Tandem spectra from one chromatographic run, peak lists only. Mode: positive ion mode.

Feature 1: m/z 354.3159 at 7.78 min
99.0605 (9)  101.0481 (10)  117.0711 (13)  129.0776 (10)  131.0878 (17)  295.2762 (17)  313.2890 (34)  331.2995 (68)  332.3045 (22)  354.3181 (100)

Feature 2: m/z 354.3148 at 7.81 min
101.0405 (6)  113.0774 (12)  131.0894 (16)  228.1187 (6)  295.2767 (8)  313.2981 (15)  331.3045 (70)  331.8716 (6)  332.3026 (19)  354.3169 (100)

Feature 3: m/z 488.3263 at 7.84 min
210.1154 (7)  272.2032 (16)  334.2025 (8)  338.3393 (6)  359.1915 (6)  375.2025 (7)  421.9751 (6)  485.3811 (25)  486.3849 (29)  488.3333 (100)

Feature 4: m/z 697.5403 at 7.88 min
103.0757 (69)  117.0885 (61)  175.1437 (48)  213.2196 (51)  257.2411 (58)  301.2712 (100)  389.3196 (55)  407.3354 (67)  447.3817 (81)  697.5367 (60)

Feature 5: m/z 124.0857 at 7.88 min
115.9607 (4)  124.0875 (100)

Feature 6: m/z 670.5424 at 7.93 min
89.0590 (9)  161.1156 (9)  175.1282 (9)  205.1404 (8)  213.2168 (7)  257.2454 (9)  345.2973 (7)  461.3999 (9)  653.5163 (10)  670.5490 (100)

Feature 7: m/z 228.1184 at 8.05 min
187.9774 (11)  228.1192 (100)

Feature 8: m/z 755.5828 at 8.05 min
117.0900 (19)  175.1256 (22)  213.2180 (24)  221.1362 (20)  257.2471 (43)  279.1833 (21)  301.2722 (100)  407.3366 (31)  447.3619 (44)  755.5833 (30)

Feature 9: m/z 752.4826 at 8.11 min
133.0858 (3)  177.1132 (3)  285.2747 (4)  329.3018 (3)  563.4506 (6)  741.4979 (3)  742.4989 (2)  750.0077 (15)  750.5056 (13)  752.4915 (100)

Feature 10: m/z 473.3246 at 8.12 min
115.0770 (11)  117.0905 (15)  133.0828 (37)  153.0033 (12)  256.8242 (11)  271.2587 (10)  319.2516 (10)  371.2514 (14)  471.3671 (17)  473.3279 (100)

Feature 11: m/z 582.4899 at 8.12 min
137.1277 (17)  153.1618 (20)  169.1914 (18)  229.1224 (17)  261.2204 (23)  264.1681 (19)  289.1686 (23)  377.2185 (26)  579.6580 (100)  582.4908 (46)

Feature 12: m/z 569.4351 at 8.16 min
117.0939 (19)  175.1229 (7)  193.1207 (10)  233.1780 (10)  261.2213 (100)  262.2244 (21)  309.2040 (13)  319.2582 (39)  320.2615 (12)  569.4366 (26)

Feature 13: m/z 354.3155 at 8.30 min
101.0416 (9)  113.0778 (16)  131.0883 (11)  295.2794 (7)  313.2882 (21)  314.2862 (7)  331.3019 (46)  332.3018 (9)  336.3114 (6)  354.3175 (100)

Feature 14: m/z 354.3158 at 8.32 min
99.0634 (8)  119.0556 (6)  295.2764 (5)  313.2903 (25)  331.2997 (41)  331.3632 (6)  332.3020 (23)  333.3087 (7)  336.3123 (5)  354.3159 (100)

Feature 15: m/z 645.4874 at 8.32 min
228.1210 (3)  261.2166 (11)  262.2240 (3)  319.2653 (3)  532.3531 (6)  554.8693 (4)  563.3464 (4)  627.4636 (3)  627.5018 (3)  645.4887 (100)

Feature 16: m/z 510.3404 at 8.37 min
89.0607 (9)  133.0830 (10)  155.0924 (11)  173.1520 (13)  214.1538 (13)  384.2361 (10)  390.1165 (10)  457.4412 (9)  508.5763 (20)  510.3433 (100)

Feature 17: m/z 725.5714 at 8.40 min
117.0896 (32)  175.1338 (38)  257.2539 (43)  271.2607 (36)  301.2709 (74)  302.2704 (37)  329.3020 (100)  359.3191 (29)  475.4062 (73)  725.5779 (57)

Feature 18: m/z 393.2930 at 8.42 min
95.0818 (21)  113.1340 (29)  125.0570 (18)  149.0236 (39)  173.0128 (16)  188.0808 (14)  228.1216 (30)  301.1458 (25)  391.1699 (19)  393.2929 (100)

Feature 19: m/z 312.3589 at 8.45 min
82.9446 (13)  113.1314 (8)  195.1019 (6)  270.2823 (11)  293.1768 (4)  310.3065 (10)  312.3610 (100)

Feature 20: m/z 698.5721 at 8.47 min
117.0881 (6)  228.1198 (9)  257.2441 (8)  261.2281 (7)  347.3005 (6)  681.5505 (8)  682.5471 (6)  683.5500 (6)  685.5291 (6)  698.5771 (100)

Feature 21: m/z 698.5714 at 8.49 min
87.0781 (22)  205.0406 (29)  228.1210 (43)  235.1709 (25)  257.2470 (44)  261.2182 (38)  316.0638 (23)  319.2629 (32)  681.5928 (23)  698.5703 (100)

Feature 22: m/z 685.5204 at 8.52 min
117.0913 (20)  177.1272 (21)  193.1253 (16)  233.1753 (12)  261.2200 (100)  262.2225 (27)  309.2029 (12)  319.2581 (61)  320.2651 (14)  493.3794 (14)

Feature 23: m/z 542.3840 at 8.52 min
115.1130 (100)  169.2015 (48)  173.1520 (76)  179.1203 (58)  214.1526 (69)  228.1208 (75)  231.1935 (46)  347.2704 (56)  371.2420 (57)  503.2984 (46)

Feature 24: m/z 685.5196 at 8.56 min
117.0878 (12)  175.1260 (8)  261.2206 (100)  262.2207 (8)  301.2562 (9)  309.1978 (11)  319.2646 (35)  320.2657 (8)  493.3833 (19)  685.5222 (22)

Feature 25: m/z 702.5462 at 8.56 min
175.1372 (11)  228.1228 (12)  261.2199 (64)  262.2234 (48)  319.2624 (16)  685.5400 (20)  699.4834 (23)  699.9713 (22)  700.4630 (13)  702.5544 (100)

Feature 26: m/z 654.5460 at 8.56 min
175.1404 (24)  228.1134 (37)  257.2485 (29)  280.1927 (30)  382.3289 (33)  390.0361 (36)  537.1885 (29)  621.6689 (28)  639.5388 (33)  654.5441 (100)

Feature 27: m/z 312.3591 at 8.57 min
97.1010 (10)  140.8690 (4)  149.1273 (6)  209.0900 (1)  254.8290 (5)  255.1874 (10)  267.1763 (5)  310.3078 (4)  312.3592 (100)

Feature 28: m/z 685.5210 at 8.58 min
127.1447 (36)  163.1122 (24)  175.1306 (19)  177.1215 (19)  193.1172 (29)  228.1200 (15)  261.2214 (100)  262.2276 (22)  309.2137 (18)  319.2611 (68)

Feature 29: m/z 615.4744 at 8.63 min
94.0638 (1)  228.1214 (2)  229.1291 (1)  249.1735 (1)  254.9745 (1)  299.0480 (1)  344.9678 (1)  442.3199 (1)  548.3726 (1)  615.4793 (100)

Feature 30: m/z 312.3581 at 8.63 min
85.1018 (6)  107.9671 (6)  228.1150 (5)  229.1176 (2)  310.3385 (6)  312.3612 (100)

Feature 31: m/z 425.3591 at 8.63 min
199.1487 (8)  200.8682 (6)  221.0176 (7)  228.1167 (21)  265.0616 (9)  266.8573 (10)  297.9409 (8)  389.2606 (8)  423.2438 (7)  425.3528 (100)

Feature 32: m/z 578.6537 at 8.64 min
99.0794 (5)  228.1161 (5)  231.1975 (4)  267.1881 (5)  333.1571 (4)  367.0670 (5)  575.7024 (5)  575.8879 (5)  576.3839 (7)  578.6576 (100)

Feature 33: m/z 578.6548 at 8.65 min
115.1054 (5)  129.0930 (4)  175.1281 (4)  220.9997 (3)  233.1831 (4)  282.2812 (3)  326.3711 (7)  374.2478 (3)  576.7211 (3)  578.6550 (100)

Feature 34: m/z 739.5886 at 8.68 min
175.1326 (100)  193.1194 (65)  197.2270 (50)  228.1189 (90)  261.2185 (100)  261.2325 (97)  272.9749 (44)  319.2578 (96)  490.7871 (45)  737.6168 (51)

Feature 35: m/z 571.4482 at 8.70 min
115.1092 (13)  173.1535 (28)  174.1641 (10)  214.1573 (7)  228.1174 (12)  231.1932 (18)  233.1787 (6)  429.2818 (14)  543.3880 (6)  571.4495 (100)

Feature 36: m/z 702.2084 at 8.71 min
228.1169 (50)  266.9988 (71)  281.0490 (58)  355.0675 (99)  356.0711 (51)  371.0987 (100)  372.1090 (51)  429.0958 (47)  430.0938 (47)  445.1126 (74)

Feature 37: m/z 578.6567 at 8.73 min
173.1519 (6)  175.1331 (3)  185.1347 (3)  203.1457 (3)  214.1502 (3)  298.3484 (5)  299.3422 (5)  571.4044 (3)  576.3855 (4)  578.6593 (100)

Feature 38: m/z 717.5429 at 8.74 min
162.9020 (1)  188.1295 (1)  228.1177 (2)  333.2751 (1)  369.9546 (1)  389.2429 (1)  535.9692 (1)  630.0012 (1)  715.5332 (1)  717.5459 (100)

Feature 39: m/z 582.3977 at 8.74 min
81.0315 (5)  103.0745 (6)  134.0950 (6)  159.1161 (7)  298.3447 (8)  456.3078 (6)  579.6609 (33)  579.9387 (5)  580.6532 (13)  582.4020 (100)

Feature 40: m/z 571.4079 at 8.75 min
80.9584 (45)  115.0728 (46)  115.1201 (35)  117.1001 (39)  150.1242 (40)  173.1520 (100)  243.1748 (47)  317.1098 (36)  445.3007 (48)  569.8743 (38)

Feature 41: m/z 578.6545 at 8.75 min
117.0925 (3)  146.0170 (3)  165.1105 (2)  228.1176 (4)  254.8233 (4)  299.3467 (3)  326.3733 (5)  376.2112 (3)  532.0700 (3)  578.6577 (100)

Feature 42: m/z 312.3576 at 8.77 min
179.8959 (6)  193.0441 (24)  198.8631 (39)  254.2440 (26)  256.1145 (29)  294.2885 (28)  310.3093 (100)  310.3505 (33)

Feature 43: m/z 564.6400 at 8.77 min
209.1130 (7)  228.1253 (11)  282.2753 (13)  282.2951 (10)  310.3069 (19)  311.3164 (12)  396.1159 (6)  505.3485 (6)  538.3933 (11)  564.6390 (100)

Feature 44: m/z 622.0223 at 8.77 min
117.0945 (7)  168.0020 (7)  227.9452 (8)  228.1164 (17)  440.0087 (6)  527.4238 (9)  539.9965 (8)  590.4178 (7)  618.3680 (8)  622.0302 (100)

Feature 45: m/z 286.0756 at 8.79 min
80.9482 (26)  81.0650 (10)  228.1189 (100)  233.9024 (10)  284.2806 (9)  284.3011 (8)  284.3297 (19)

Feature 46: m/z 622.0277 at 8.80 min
145.1191 (12)  228.1216 (24)  254.8218 (9)  331.9510 (10)  447.2693 (10)  455.9864 (9)  477.9801 (11)  540.0076 (12)  619.3973 (13)  622.0251 (100)

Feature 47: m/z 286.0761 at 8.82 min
80.9476 (17)  98.9615 (9)  215.8886 (19)  228.1196 (100)  229.1270 (40)  239.1473 (13)  284.2923 (13)  284.3267 (20)  284.3535 (14)

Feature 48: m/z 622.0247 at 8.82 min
131.1072 (14)  145.1285 (7)  228.1226 (29)  229.1153 (7)  286.0930 (7)  357.3397 (7)  559.5219 (7)  618.9412 (7)  620.4127 (7)  622.0272 (100)

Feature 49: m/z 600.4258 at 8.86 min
81.0293 (22)  115.1127 (100)  117.0893 (42)  173.1511 (87)  191.1315 (19)  228.1217 (69)  233.1776 (21)  301.7186 (20)  427.3047 (22)  429.2802 (34)

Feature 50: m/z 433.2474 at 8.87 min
179.0036 (11)  221.0233 (12)  228.1219 (100)  229.1235 (11)  236.0570 (11)  268.1003 (14)  278.0901 (7)  285.0776 (8)  350.9812 (10)  431.0592 (8)

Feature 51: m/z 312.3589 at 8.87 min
228.1198 (15)  232.1530 (6)  251.1134 (6)  254.8188 (3)  275.1299 (5)  294.2546 (4)  312.3613 (100)

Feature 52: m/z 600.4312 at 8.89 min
81.0324 (39)  115.1125 (92)  117.0909 (58)  173.1538 (96)  214.1524 (54)  228.1193 (100)  232.1943 (34)  233.1735 (45)  272.1978 (40)  347.2748 (41)

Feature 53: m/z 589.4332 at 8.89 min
115.1101 (40)  117.0885 (49)  173.1520 (61)  175.1311 (71)  206.1408 (24)  228.1194 (100)  232.1588 (19)  233.1782 (21)  291.2151 (24)  359.2143 (19)

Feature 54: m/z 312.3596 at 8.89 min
209.2063 (8)  228.1220 (25)  293.2087 (9)  293.2776 (7)  310.3091 (16)  312.3625 (100)

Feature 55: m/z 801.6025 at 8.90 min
117.0881 (20)  127.1465 (14)  163.1082 (17)  175.1311 (20)  177.1261 (16)  261.2179 (100)  262.2202 (28)  319.2614 (78)  493.3838 (24)  801.6132 (42)

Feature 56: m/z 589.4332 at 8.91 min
99.0843 (24)  115.1112 (39)  117.0910 (100)  135.1041 (20)  173.1504 (37)  175.1322 (85)  228.1211 (36)  291.2159 (22)  587.5383 (52)  587.5805 (28)

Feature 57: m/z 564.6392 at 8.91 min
223.1340 (11)  228.1164 (31)  244.1039 (8)  281.2870 (12)  282.2739 (23)  298.3404 (17)  310.3111 (30)  318.7910 (8)  327.3550 (10)  564.6378 (100)

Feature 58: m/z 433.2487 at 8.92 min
179.9979 (9)  228.1212 (100)  229.1272 (11)  265.1398 (10)  267.8448 (12)  348.7753 (9)  361.0193 (7)  412.0744 (9)  419.0388 (8)  431.2365 (8)

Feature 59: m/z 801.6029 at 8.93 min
117.0943 (19)  135.0826 (23)  173.1509 (67)  175.1322 (29)  193.1213 (36)  261.2187 (100)  262.2297 (34)  319.2648 (25)  320.2653 (50)  677.4550 (20)

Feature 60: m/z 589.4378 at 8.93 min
105.0774 (26)  115.0886 (23)  115.1105 (100)  117.0903 (34)  173.1499 (35)  175.1336 (40)  206.1342 (28)  228.1232 (58)  233.1726 (38)  587.5426 (90)

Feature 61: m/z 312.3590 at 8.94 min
110.0596 (5)  130.9641 (7)  155.1822 (7)  247.0001 (7)  268.3014 (11)  278.2520 (10)  310.3033 (6)  310.3343 (6)  310.3591 (8)  312.3636 (100)

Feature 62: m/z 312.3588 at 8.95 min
228.1166 (20)  228.1909 (3)  252.9632 (2)  267.0099 (9)  281.1248 (9)  299.1526 (9)  310.3004 (13)  312.3589 (100)

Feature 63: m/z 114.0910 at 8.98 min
113.0735 (20)  114.0928 (100)  114.3005 (5)

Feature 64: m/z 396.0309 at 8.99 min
107.9688 (23)  118.0830 (30)  195.1310 (23)  228.1160 (100)  229.1164 (22)  271.1521 (51)  335.8784 (17)  356.1920 (30)  359.3351 (19)  393.2138 (23)

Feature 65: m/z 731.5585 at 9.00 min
228.1181 (15)  331.2052 (5)  387.2426 (7)  429.9800 (6)  641.4774 (5)  727.5321 (5)  729.2448 (5)  729.4899 (9)  729.5560 (6)  731.5676 (100)

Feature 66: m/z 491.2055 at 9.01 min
80.9458 (15)  228.1194 (96)  230.1228 (11)  286.0739 (100)  288.0489 (12)  288.0739 (23)  321.2476 (17)  428.9747 (18)  446.7508 (13)  462.9550 (11)

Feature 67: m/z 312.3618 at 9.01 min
228.1209 (19)  254.2205 (10)  293.2494 (11)  295.1478 (9)  306.8988 (8)  312.3629 (100)

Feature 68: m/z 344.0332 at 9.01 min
140.0692 (13)  190.8969 (8)  190.9317 (10)  228.0867 (7)  228.1182 (100)  284.2956 (9)  324.0983 (9)  324.2746 (7)  326.2704 (6)  342.2550 (4)

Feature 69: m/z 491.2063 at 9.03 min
228.1192 (100)  228.1587 (12)  229.1238 (18)  254.9078 (15)  286.0747 (45)  287.0375 (10)  288.0706 (25)  379.7840 (8)  447.3403 (8)  452.8327 (7)

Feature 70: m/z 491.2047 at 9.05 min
121.0142 (15)  137.0564 (16)  141.1571 (16)  228.1193 (100)  229.1263 (17)  246.8086 (15)  267.1403 (16)  286.0773 (38)  287.0696 (15)  288.0826 (31)

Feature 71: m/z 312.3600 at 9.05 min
80.9469 (7)  228.1110 (10)  229.1228 (11)  229.9496 (6)  251.0559 (8)  252.2130 (9)  280.1476 (5)  297.1362 (5)  310.3106 (9)  312.3584 (100)

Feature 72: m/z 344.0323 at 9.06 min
143.1057 (20)  163.0718 (7)  179.0743 (25)  228.1172 (100)  230.1268 (23)  279.9022 (23)  283.1086 (16)  301.1450 (5)  304.9843 (13)  317.0935 (19)

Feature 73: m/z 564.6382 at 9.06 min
117.0916 (10)  127.1451 (10)  228.1137 (9)  281.2961 (21)  282.2757 (8)  298.3312 (8)  310.3091 (15)  537.3237 (10)  562.6336 (11)  564.6382 (100)

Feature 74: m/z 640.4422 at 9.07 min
115.1098 (2)  125.1268 (2)  173.1510 (2)  191.1589 (2)  256.1196 (2)  272.2123 (2)  272.7075 (2)  505.3346 (2)  637.9701 (4)  640.4423 (100)

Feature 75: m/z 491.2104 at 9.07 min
138.9132 (17)  141.0918 (20)  197.1365 (17)  228.1221 (82)  286.0785 (100)  287.1528 (21)  476.3897 (15)  485.9701 (15)  489.3417 (24)  489.3833 (22)

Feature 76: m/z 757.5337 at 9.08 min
101.0507 (12)  184.0713 (16)  228.1224 (41)  229.1278 (18)  438.8794 (17)  548.3436 (15)  640.4150 (16)  723.5320 (13)  754.9958 (11)  757.5370 (100)

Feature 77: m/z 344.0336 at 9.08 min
130.9701 (18)  227.1690 (6)  228.1214 (100)  228.1569 (21)  229.1198 (14)  240.2269 (21)  254.0505 (15)  269.1441 (8)  285.1529 (14)  342.1687 (15)

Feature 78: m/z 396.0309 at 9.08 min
175.9562 (12)  228.1180 (100)  229.1338 (14)  247.1371 (10)  263.2008 (10)  322.1548 (15)  338.3368 (11)  394.2364 (8)  394.3015 (5)  394.3463 (62)

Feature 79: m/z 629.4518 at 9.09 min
115.1119 (42)  173.1533 (100)  185.1354 (25)  214.1519 (32)  228.1201 (43)  231.1946 (26)  233.1797 (35)  243.1710 (20)  289.2451 (32)  487.3246 (20)

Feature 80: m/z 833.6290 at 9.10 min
101.0606 (13)  213.1091 (11)  234.1498 (15)  263.1788 (10)  381.2460 (11)  831.0427 (9)  831.2655 (11)  831.5609 (16)  831.6305 (11)  833.6322 (100)

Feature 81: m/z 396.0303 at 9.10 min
228.1192 (100)  287.1216 (18)  297.0973 (8)  299.1833 (14)  336.1865 (20)  339.3503 (17)  383.1037 (6)  394.3137 (18)  394.3650 (13)  394.4337 (10)

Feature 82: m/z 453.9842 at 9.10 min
80.9472 (14)  189.0760 (15)  228.1180 (100)  286.0814 (10)  288.0776 (17)  308.1699 (10)  327.0704 (8)  392.9042 (8)  415.2159 (10)  437.4153 (12)

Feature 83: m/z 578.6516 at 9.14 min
228.1142 (6)  300.2881 (3)  310.3122 (4)  326.3704 (6)  407.9908 (3)  493.0029 (3)  522.6075 (3)  533.2516 (3)  575.9115 (3)  578.6549 (100)

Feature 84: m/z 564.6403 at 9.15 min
109.1027 (8)  188.1065 (7)  191.1361 (9)  228.1200 (16)  282.2818 (13)  310.3073 (10)  539.9410 (6)  547.4138 (6)  562.6216 (7)  564.6412 (100)

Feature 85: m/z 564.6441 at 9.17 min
228.1198 (19)  228.1688 (6)  241.1402 (7)  244.0888 (6)  298.3474 (9)  308.2933 (8)  310.3080 (8)  322.0070 (10)  367.7730 (7)  564.6427 (100)

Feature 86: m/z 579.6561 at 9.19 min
153.1357 (13)  228.1221 (25)  229.1179 (10)  256.9651 (8)  298.3483 (12)  369.3397 (8)  561.9570 (8)  577.3771 (12)  577.4461 (23)  579.6595 (100)

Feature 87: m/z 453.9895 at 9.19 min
199.7835 (21)  228.1167 (100)  229.1226 (25)  247.0985 (21)  250.1449 (23)  311.0920 (20)  389.1967 (18)  395.2388 (21)  409.1366 (31)  414.2704 (28)

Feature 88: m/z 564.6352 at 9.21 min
106.0525 (7)  271.2645 (7)  281.2878 (8)  282.2791 (14)  310.3078 (19)  318.7748 (8)  325.2302 (9)  481.9569 (8)  504.5561 (8)  564.6411 (100)

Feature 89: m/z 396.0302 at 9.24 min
191.0284 (10)  228.1201 (100)  301.1288 (10)  349.2017 (11)  357.0417 (9)  361.0567 (14)  361.1893 (12)  380.3176 (8)  394.2983 (14)

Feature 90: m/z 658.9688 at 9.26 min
115.1106 (31)  173.1512 (100)  228.1189 (33)  231.1941 (25)  235.1571 (25)  347.2844 (50)  538.3152 (25)  568.1508 (25)  573.5267 (33)  656.4891 (27)

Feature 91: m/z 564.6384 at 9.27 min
199.0247 (8)  228.1269 (19)  267.2734 (12)  281.2838 (11)  282.2805 (14)  285.2766 (10)  309.3281 (10)  310.3129 (16)  376.9973 (9)  564.6434 (100)

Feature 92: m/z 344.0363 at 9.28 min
114.9596 (16)  228.0859 (9)  228.1189 (100)  229.1189 (19)  230.1370 (9)  233.8991 (11)  261.0510 (9)  283.2083 (15)  301.0268 (12)  316.1412 (11)

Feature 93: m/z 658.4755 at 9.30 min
115.1096 (100)  173.1548 (96)  214.1516 (54)  228.1229 (42)  231.1987 (32)  299.2462 (20)  320.0142 (22)  371.2370 (38)  383.9164 (22)  429.2188 (22)

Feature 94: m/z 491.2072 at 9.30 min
156.0735 (14)  187.8965 (12)  228.1180 (96)  251.0366 (12)  286.0814 (100)  288.1217 (12)  289.0804 (25)  362.8037 (11)  449.3815 (11)  487.8006 (13)

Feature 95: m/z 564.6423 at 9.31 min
127.1515 (8)  230.1279 (10)  234.1719 (8)  310.3160 (14)  311.3107 (7)  322.0015 (12)  360.8750 (8)  490.1617 (8)  562.4686 (8)  564.6378 (100)

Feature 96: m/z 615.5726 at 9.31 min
228.1215 (85)  251.0929 (23)  295.9445 (26)  322.0734 (28)  372.8271 (34)  407.9957 (21)  409.1362 (20)  491.2746 (23)  561.0638 (21)  615.5652 (100)

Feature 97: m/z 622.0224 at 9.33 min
188.9580 (7)  189.1112 (8)  228.1225 (13)  254.8243 (8)  256.1149 (8)  298.3346 (7)  379.9703 (10)  456.0599 (7)  619.4518 (8)  622.0277 (100)

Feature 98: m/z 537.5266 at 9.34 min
228.1190 (16)  273.8015 (19)  281.2993 (19)  282.2789 (90)  283.2772 (23)  284.1233 (22)  453.7826 (23)  471.8101 (25)  504.3270 (18)  537.5327 (100)

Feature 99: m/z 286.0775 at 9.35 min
197.0119 (7)  220.8670 (5)  227.1087 (9)  228.1199 (100)  229.1261 (8)  230.8588 (8)  243.8656 (8)  270.0655 (11)  284.1503 (6)  284.3254 (6)

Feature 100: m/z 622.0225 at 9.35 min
228.1203 (39)  269.9347 (9)  309.9485 (9)  338.3024 (10)  352.9415 (9)  415.9781 (10)  437.7349 (10)  540.0036 (12)  540.9954 (10)  622.0264 (100)

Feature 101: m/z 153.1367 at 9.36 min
111.0755 (27)  133.9324 (38)  134.0769 (11)  136.0737 (37)  153.1379 (100)

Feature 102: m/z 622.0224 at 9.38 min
113.1299 (12)  227.9315 (14)  393.9645 (18)  395.9709 (14)  417.9527 (12)  540.0159 (13)  560.0195 (13)  566.6257 (12)  619.4321 (17)  622.0255 (100)

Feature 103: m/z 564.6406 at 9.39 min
228.1198 (23)  282.2818 (19)  283.3306 (16)  296.3305 (10)  299.3055 (10)  310.3040 (39)  548.5344 (11)  562.5816 (19)  563.0869 (13)  564.6428 (100)

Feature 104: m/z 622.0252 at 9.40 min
80.9428 (13)  159.9940 (15)  267.9347 (14)  290.9374 (19)  399.9454 (17)  400.8399 (15)  455.9980 (18)  540.0023 (14)  620.4278 (13)  622.0251 (100)

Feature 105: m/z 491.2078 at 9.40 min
98.9855 (9)  115.9664 (11)  227.0367 (11)  228.1194 (100)  230.1251 (18)  286.0767 (77)  287.0775 (8)  288.0830 (21)  318.7791 (9)  488.3531 (10)

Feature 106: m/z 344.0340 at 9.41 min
212.2326 (17)  228.1173 (100)  229.9826 (8)  261.0359 (4)  265.1799 (13)  302.9828 (12)  342.2672 (24)

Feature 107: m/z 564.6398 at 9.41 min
228.1198 (28)  282.2674 (8)  283.2754 (11)  299.3177 (10)  310.3110 (12)  327.3381 (7)  377.9764 (10)  518.9203 (9)  562.5371 (8)  564.6425 (100)

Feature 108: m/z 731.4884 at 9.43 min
101.0946 (34)  175.1293 (27)  228.1184 (73)  439.2058 (35)  663.4478 (43)  686.4362 (63)  687.4317 (100)  688.4478 (38)  728.4746 (29)  731.4802 (79)

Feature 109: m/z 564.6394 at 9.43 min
228.1210 (18)  282.2806 (18)  283.2806 (10)  298.3465 (23)  310.2845 (9)  310.3130 (34)  349.1230 (10)  397.0024 (13)  562.6107 (12)  564.6427 (100)

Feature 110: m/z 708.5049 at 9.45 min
327.0705 (25)  439.1951 (64)  495.2617 (56)  496.2627 (26)  551.3221 (51)  552.3344 (32)  607.3815 (53)  608.3960 (25)  663.4566 (55)  708.5059 (100)

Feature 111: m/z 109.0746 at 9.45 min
108.0607 (14)  109.0753 (100)

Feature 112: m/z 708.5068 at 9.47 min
228.1149 (16)  383.1437 (20)  495.2649 (44)  551.3218 (35)  552.3292 (12)  607.3831 (37)  663.4582 (57)  664.4645 (26)  666.4679 (12)  708.5095 (100)

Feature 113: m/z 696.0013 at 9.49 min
173.1523 (21)  231.1904 (19)  487.3179 (16)  546.3821 (20)  547.3356 (19)  660.4906 (17)  684.9440 (16)  685.5198 (17)  693.6252 (18)  696.0084 (100)

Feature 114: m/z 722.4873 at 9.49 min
133.0863 (32)  251.0580 (24)  440.1968 (28)  495.2554 (79)  517.3510 (24)  518.9229 (24)  551.3301 (74)  663.4510 (100)  663.7098 (24)  685.4231 (91)

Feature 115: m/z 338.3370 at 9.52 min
187.9818 (15)  258.8108 (15)  263.0025 (12)  268.2674 (12)  293.0508 (12)  296.8774 (13)  298.0499 (19)  321.3154 (25)  336.1581 (12)  338.3421 (100)

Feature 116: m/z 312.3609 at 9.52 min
171.0319 (15)  228.1193 (31)  312.3593 (100)

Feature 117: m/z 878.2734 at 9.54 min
228.1203 (100)  300.0821 (59)  401.9873 (41)  523.3066 (50)  567.0844 (37)  614.2595 (40)  679.4957 (37)  698.9734 (46)  837.0798 (55)  875.1429 (38)

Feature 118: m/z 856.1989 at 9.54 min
117.0886 (23)  223.0616 (24)  228.1193 (40)  355.0661 (56)  356.0710 (21)  372.1037 (24)  373.0891 (35)  447.1307 (28)  852.5751 (25)  856.2026 (100)

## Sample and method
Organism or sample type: Homo sapiens
Mass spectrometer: maXis
Preparation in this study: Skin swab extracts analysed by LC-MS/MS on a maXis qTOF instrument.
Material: skin swab extract
Project: skin swabs
